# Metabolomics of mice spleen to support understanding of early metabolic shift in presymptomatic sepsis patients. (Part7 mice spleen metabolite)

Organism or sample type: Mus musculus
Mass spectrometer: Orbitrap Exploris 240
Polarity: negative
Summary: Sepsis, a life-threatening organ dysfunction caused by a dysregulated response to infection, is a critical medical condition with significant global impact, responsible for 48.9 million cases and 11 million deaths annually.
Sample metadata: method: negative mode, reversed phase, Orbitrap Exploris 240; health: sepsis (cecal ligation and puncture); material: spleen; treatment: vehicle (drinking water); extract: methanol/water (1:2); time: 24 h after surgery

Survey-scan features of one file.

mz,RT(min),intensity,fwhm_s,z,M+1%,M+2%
180.900,1.76,1.5e5,6,-,-,-
163.941,1.76,1.4e5,10,-,-,-
162.893,1.76,1.2e5,27,-,-,-
221.842,1.76,1.1e5,11,-,-,-
172.868,1.76,1.1e5,11,-,-,-
183.848,1.76,1.1e5,5,-,-,-
179.936,1.76,1.0e5,11,-,-,-
344.866,1.76,8.7e4,5,-,-,-
185.845,1.76,8.0e4,5,-,-,-
198.936,1.77,4.5e5,56,-,-,-
136.863,1.77,1.6e5,6,-,-,-
187.861,1.77,1.1e5,5,-,-,-
189.858,1.77,7.3e4,5,-,-,-
185.093,1.78,2.2e5,4,1,10,-
375.037,1.78,2.2e5,3,-,-,-
365.008,1.78,1.8e5,3,1,15,-
170.941,1.78,1.5e5,56,-,-,-
354.979,1.78,1.4e5,3,-,-,-
330.040,1.78,9.6e4,3,-,-,-
356.976,1.78,9.5e4,3,-,-,-
307.856,1.78,9.2e4,12,-,-,-
159.894,1.78,7.7e4,12,-,-,-
212.104,1.78,7.5e4,3,-,-,-
257.914,1.78,7.0e4,11,-,-,-
199.038,1.80,6.2e5,3,1,6,-
287.926,1.80,1.3e5,3,-,-,-
101.941,1.80,1.0e5,25,-,-,-
323.903,1.80,9.7e4,3,-,-,-
160.893,1.80,8.2e4,26,-,-,-
369.028,1.82,1.3e5,2,-,-,-
748.397,1.82,8.0e4,3,-,-,-
446.111,1.82,7.7e4,2,-,-,-
270.010,1.83,6.0e5,3,1,8,9
251.973,1.83,5.5e5,3,1,7,32
349.120,1.83,4.0e5,3,1,13,-
330.072,1.83,3.4e5,3,-,-,-
322.039,1.83,3.3e5,3,-,-,-
251.115,1.83,2.4e5,3,-,-,-
241.945,1.83,2.4e5,3,-,-,-
517.134,1.83,2.0e5,3,-,-,-
420.193,1.83,1.6e5,2,-,-,-
242.015,1.83,1.6e5,3,-,-,-
286.062,1.83,1.6e5,3,-,-,-
407.016,1.83,1.5e5,3,1,14,-
491.007,1.83,1.4e5,3,-,-,-
205.968,1.83,1.4e5,3,-,-,-
243.942,1.83,1.4e5,3,-,-,-
278.049,1.83,1.2e5,3,-,-,-
303.005,1.83,1.1e5,3,-,-,-
324.036,1.83,1.1e5,3,-,-,-
335.076,1.83,1.1e5,3,-,-,-
303.114,1.83,1.1e5,3,-,-,-
218.013,1.83,1.1e5,3,-,-,-
232.041,1.83,1.1e5,4,-,-,-
89.941,1.83,9.9e4,3,-,-,-
349.868,1.83,8.9e4,19,1,16,-
208.972,1.83,8.7e4,3,-,-,-
319.961,1.83,7.9e4,4,-,-,-
307.000,1.83,7.9e4,4,-,-,-
198.994,1.83,7.7e4,3,-,-,-
329.990,1.83,7.6e4,3,-,-,-
274.980,1.83,7.4e4,3,-,-,-
479.006,1.83,7.4e4,3,-,-,-
345.045,1.83,7.3e4,3,-,-,-
289.957,1.83,7.2e4,4,-,-,-
215.997,1.83,7.0e4,3,-,-,-
224.004,1.83,6.8e4,3,-,-,-
286.083,1.83,6.8e4,3,-,-,-
376.078,1.83,6.7e4,3,-,-,-
349.058,1.83,6.7e4,3,-,-,-
419.933,1.84,3.5e5,4,1,19,4
400.055,1.84,2.9e5,4,1,18,-
446.061,1.84,2.8e5,4,1,17,-
653.940,1.84,1.2e5,3,1,31,-
373.927,1.84,1.0e5,4,1,21,-
103.920,1.84,1.0e5,4,-,-,-
234.007,1.84,8.1e4,3,-,-,-
87.925,1.84,7.3e4,3,-,-,-
116.072,1.84,7.1e4,3,-,-,-
250.965,1.85,2.2e5,5,-,-,-
240.937,1.85,1.1e5,5,-,-,-
143.935,1.85,9.7e4,24,-,-,-
258.999,1.85,7.8e4,4,-,-,-
252.963,1.85,7.0e4,4,-,-,-
318.953,1.85,6.9e4,5,-,-,-
242.934,1.85,6.7e4,5,-,-,-
328.982,1.86,1.4e5,5,-,-,-
582.866,1.86,7.6e4,5,1,26,-
125.873,1.87,4.0e5,4,-,-,-
127.870,1.87,2.6e5,4,-,-,-
207.837,1.87,1.4e5,3,-,-,-
285.103,1.87,1.4e5,3,-,-,-
205.840,1.87,1.4e5,3,-,-,-
348.859,1.89,1.8e5,15,-,-,-
243.099,1.90,1.9e5,3,-,-,-
233.078,1.90,9.1e4,3,-,-,-
323.029,1.90,7.9e4,3,-,-,-
293.000,1.91,3.3e5,3,-,-,-
303.029,1.91,3.0e5,3,-,-,-
317.097,1.91,3.0e5,2,-,-,-
